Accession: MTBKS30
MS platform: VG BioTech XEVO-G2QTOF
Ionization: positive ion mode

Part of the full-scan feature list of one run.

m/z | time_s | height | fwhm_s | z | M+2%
142.122 | 455 | 1.8e2 | 2 | - | -
223.994 | 455 | 1.2e2 | 5 | - | -
113.016 | 456 | 2.1e2 | 2 | - | -
94.044 | 456 | 1.8e2 | 2 | - | -
131.535 | 456 | 1.6e2 | 2 | - | -
165.981 | 456 | 1.7e2 | 1 | - | -
169.978 | 456 | 1.4e2 | 3 | - | -
130.008 | 456 | 1.2e2 | 1 | - | -
269.208 | 456 | 1.6e2 | 3 | - | -
128.951 | 456 | 1.6e2 | 1 | - | -
188.957 | 456 | 1.5e2 | 9 | - | -
186.980 | 456 | 2.0e2 | 6 | - | -
91.505 | 457 | 1.6e2 | 4 | - | -
90.506 | 457 | 2.9e2 | 3 | - | -
158.003 | 457 | 1.4e2 | 4 | - | -
209.059 | 459 | 3.1e2 | 4 | - | -
449.105 | 459 | 2.2e2 | 2 | - | -
110.017 | 459 | 1.7e2 | 4 | - | -
190.961 | 459 | 1.1e2 | 4 | - | -
140.997 | 459 | 1.6e2 | 4 | - | -
102.033 | 459 | 1.4e2 | 6 | - | -
130.052 | 459 | 1.2e2 | 3 | - | -
251.199 | 459 | 2.1e2 | 1 | - | -
128.951 | 459 | 1.3e2 | 8 | - | -
188.950 | 459 | 1.2e2 | 3 | - | -
113.012 | 459 | 1.2e2 | 2 | - | -
195.994 | 459 | 1.4e2 | 1 | - | -
112.519 | 460 | 1.8e2 | 4 | - | -
90.508 | 460 | 1.8e2 | 3 | - | -
213.184 | 460 | 1.4e2 | 2 | - | -
147.934 | 460 | 1.3e2 | 3 | - | -
141.981 | 460 | 1.3e2 | 1 | - | -
91.502 | 460 | 1.2e2 | 6 | - | -
186.984 | 460 | 1.4e2 | 7 | - | -
131.533 | 460 | 1.6e2 | 1 | - | -
110.021 | 460 | 2.1e2 | 3 | - | -
355.105 | 460 | 1.3e2 | 3 | - | -
158.960 | 461 | 3.5e2 | 8 | - | -
169.976 | 462 | 1.3e2 | 6 | - | -
308.615 | 462 | 3.0e2 | 5 | - | -
305.569 | 462 | 2.8e2 | 5 | - | -
269.212 | 462 | 2.1e2 | 4 | - | -
112.516 | 462 | 1.6e2 | 6 | - | -
651.145 | 462 | 1.2e2 | 4 | - | -
345.599 | 463 | 2.9e2 | 5 | - | -
556.254 | 463 | 2.4e2 | 5 | - | -
475.173 | 463 | 2.2e2 | 5 | - | -
550.172 | 463 | 2.0e2 | 6 | 1 | -
530.167 | 463 | 1.5e2 | 4 | - | -
794.266 | 463 | 1.1e2 | 4 | - | -
1059.329 | 464 | 3.6e2 | 5 | - | -
326.592 | 464 | 2.7e2 | 4 | - | -
580.185 | 464 | 2.0e2 | 4 | - | -
1039.413 | 464 | 1.7e2 | 4 | - | -
309.112 | 464 | 1.2e2 | 4 | - | -
190.956 | 465 | 1.5e2 | 6 | - | -
186.958 | 465 | 1.2e2 | 7 | - | -
449.108 | 465 | 1.8e2 | 6 | - | -
328.630 | 465 | 1.5e2 | 7 | - | -
213.185 | 466 | 1.3e2 | 4 | - | -
130.964 | 466 | 1.3e2 | 4 | - | -
158.962 | 467 | 3.8e2 | 4 | - | -
184.991 | 467 | 2.0e2 | 8 | - | -
158.001 | 467 | 1.1e2 | 4 | - | -
281.245 | 468 | 2.1e2 | 4 | - | -
495.238 | 468 | 1.7e2 | 2 | - | -
513.214 | 468 | 1.7e2 | 2 | - | -
113.015 | 469 | 1.7e2 | 10 | - | -
181.158 | 469 | 1.6e2 | 2 | - | -
140.998 | 469 | 1.2e2 | 5 | - | -
139.986 | 469 | 2.5e2 | 6 | - | -
131.532 | 470 | 1.3e2 | 1 | - | -
141.985 | 470 | 1.2e2 | 2 | - | -
449.124 | 470 | 1.2e2 | 1 | - | -
101.070 | 470 | 1.6e2 | 3 | - | -
153.129 | 470 | 1.4e2 | 2 | - | -
163.038 | 471 | 4.1e2 | 4 | - | -
111.523 | 471 | 2.6e2 | 2 | - | -
186.981 | 471 | 1.8e2 | 3 | - | -
131.534 | 471 | 1.6e2 | 2 | - | -
190.957 | 471 | 1.4e2 | 3 | - | -
197.155 | 471 | 1.4e2 | 1 | - | -
112.520 | 471 | 1.2e2 | 3 | - | -
160.096 | 471 | 1.1e2 | 5 | - | -
195.998 | 471 | 1.2e2 | 3 | - | -
147.930 | 471 | 1.9e2 | 2 | - | -
94.045 | 471 | 1.3e2 | 2 | - | -
163.149 | 472 | 1.7e2 | 1 | - | -
186.954 | 472 | 1.6e2 | 2 | - | -
102.034 | 472 | 1.6e2 | 2 | - | -
130.968 | 472 | 1.2e2 | 1 | - | -
181.157 | 472 | 1.9e2 | 1 | - | -
318.302 | 472 | 1.4e2 | 1 | - | -
111.519 | 472 | 3.5e2 | 2 | - | -
449.103 | 472 | 2.4e2 | 4 | - | -
199.168 | 472 | 1.5e2 | 2 | - | -
126.971 | 472 | 1.3e2 | 2 | - | -
130.050 | 472 | 1.2e2 | 7 | - | -
171.149 | 473 | 2.0e2 | 2 | - | -
128.949 | 473 | 1.6e2 | 7 | - | -
186.957 | 473 | 1.5e2 | 2 | - | -
178.994 | 473 | 1.1e2 | 1 | - | -
184.989 | 473 | 3.6e2 | 5 | - | -
158.966 | 473 | 1.9e2 | 2 | - | -
199.173 | 473 | 1.4e2 | 1 | - | -
190.961 | 473 | 1.3e2 | 1 | - | -
110.020 | 474 | 2.8e2 | 2 | - | -
511.206 | 474 | 2.7e2 | 1 | - | -
90.504 | 474 | 2.5e2 | 2 | - | -
156.992 | 474 | 2.2e2 | 2 | - | -
355.100 | 474 | 1.6e2 | 5 | - | -
213.185 | 474 | 2.9e2 | 1 | - | -
182.957 | 474 | 1.5e2 | 2 | - | -
158.005 | 474 | 1.1e2 | 5 | - | -
149.930 | 474 | 2.2e2 | 1 | - | -
141.984 | 474 | 1.9e2 | 2 | - | -
169.977 | 475 | 1.3e2 | 2 | - | -
130.965 | 475 | 1.2e2 | 5 | - | -
94.045 | 475 | 1.9e2 | 4 | - | -
223.989 | 475 | 1.7e2 | 2 | - | -
251.196 | 475 | 2.1e2 | 3 | - | -
158.961 | 476 | 3.8e2 | 7 | - | -
449.108 | 476 | 1.6e2 | 4 | - | -
195.994 | 476 | 1.3e2 | 4 | - | -
511.193 | 476 | 1.9e2 | 4 | - | -
148.062 | 476 | 1.2e2 | 9 | - | -
449.102 | 476 | 1.9e2 | 3 | - | -
112.520 | 477 | 3.2e2 | 2 | - | -
190.959 | 477 | 1.9e2 | 3 | - | -
223.991 | 477 | 1.8e2 | 5 | - | -
101.070 | 477 | 1.1e2 | 2 | - | -
195.990 | 478 | 1.4e2 | 3 | - | -
297.251 | 478 | 1.4e2 | 3 | - | -
90.509 | 478 | 2.8e2 | 3 | - | -
142.122 | 478 | 2.0e2 | 1 | - | -
99.510 | 478 | 1.3e2 | 1 | - | -
130.047 | 478 | 1.2e2 | 2 | - | -
224.167 | 478 | 1.2e2 | 2 | - | -
90.505 | 478 | 3.5e2 | 6 | - | -
110.019 | 478 | 3.4e2 | 3 | - | -
511.204 | 479 | 1.6e2 | 2 | - | -
91.504 | 480 | 1.3e2 | 2 | - | -
156.993 | 480 | 2.2e2 | 2 | - | -
295.236 | 480 | 1.7e2 | 2 | - | -
130.051 | 480 | 1.5e2 | 2 | - | -
449.110 | 480 | 2.0e2 | 2 | - | -
269.208 | 480 | 1.5e2 | 3 | - | -
142.126 | 480 | 1.1e2 | 4 | - | -
199.168 | 480 | 1.4e2 | 3 | - | -
130.964 | 480 | 1.2e2 | 1 | - | -
295.225 | 480 | 1.2e2 | 5 | - | -
184.988 | 481 | 3.4e2 | 2 | - | -
147.936 | 481 | 1.4e2 | 2 | - | -
147.930 | 481 | 1.6e2 | 1 | - | -
355.105 | 481 | 1.4e2 | 3 | - | -
186.958 | 481 | 1.2e2 | 3 | - | -
151.031 | 481 | 1.2e2 | 2 | - | -
165.981 | 482 | 1.1e2 | 1 | - | -
90.500 | 482 | 1.3e2 | 1 | - | -
184.990 | 482 | 2.8e2 | 1 | - | -
190.959 | 482 | 2.0e2 | 3 | - | -
269.214 | 482 | 1.9e2 | 1 | - | -
102.032 | 482 | 1.4e2 | 1 | - | -
91.501 | 483 | 2.3e2 | 2 | - | -
101.071 | 483 | 1.2e2 | 2 | - | -
355.105 | 483 | 1.3e2 | 3 | - | -
148.061 | 483 | 1.3e2 | 1 | - | -
449.103 | 483 | 2.0e2 | 3 | - | -
131.533 | 483 | 1.5e2 | 2 | - | -
113.015 | 484 | 2.3e2 | 2 | - | -
130.050 | 484 | 1.4e2 | 3 | - | -
169.978 | 484 | 1.9e2 | 2 | - | -
140.995 | 484 | 1.8e2 | 4 | - | -
158.002 | 484 | 1.6e2 | 3 | - | -
165.985 | 484 | 1.4e2 | 5 | - | -
153.127 | 484 | 1.4e2 | 4 | - | -
176.092 | 484 | 1.2e2 | 5 | - | -
279.233 | 484 | 1.2e2 | 5 | - | -
195.995 | 485 | 1.4e2 | 2 | - | -
156.992 | 485 | 1.4e2 | 1 | - | -
167.145 | 485 | 1.2e2 | 3 | - | -
281.249 | 485 | 3.1e2 | 7 | - | -
111.517 | 485 | 2.1e2 | 2 | - | -
297.240 | 485 | 1.5e2 | 3 | - | -
90.507 | 485 | 2.6e2 | 3 | - | -
547.212 | 485 | 2.5e2 | 1 | - | -
491.233 | 485 | 1.8e2 | 4 | - | -
223.989 | 485 | 1.4e2 | 3 | - | -
186.982 | 486 | 2.2e2 | 4 | - | -
90.508 | 486 | 1.9e2 | 5 | - | -
141.985 | 486 | 1.4e2 | 1 | - | -
282.253 | 486 | 1.2e2 | 3 | - | -
171.147 | 486 | 1.6e2 | 4 | - | -
251.139 | 486 | 1.4e2 | 3 | - | -
186.952 | 486 | 1.1e2 | 3 | - | -
491.245 | 486 | 2.6e2 | 2 | - | -
548.213 | 486 | 1.9e2 | 2 | - | -
148.061 | 486 | 1.2e2 | 3 | - | -
199.168 | 487 | 1.5e2 | 5 | - | -
149.931 | 487 | 1.3e2 | 4 | - | -
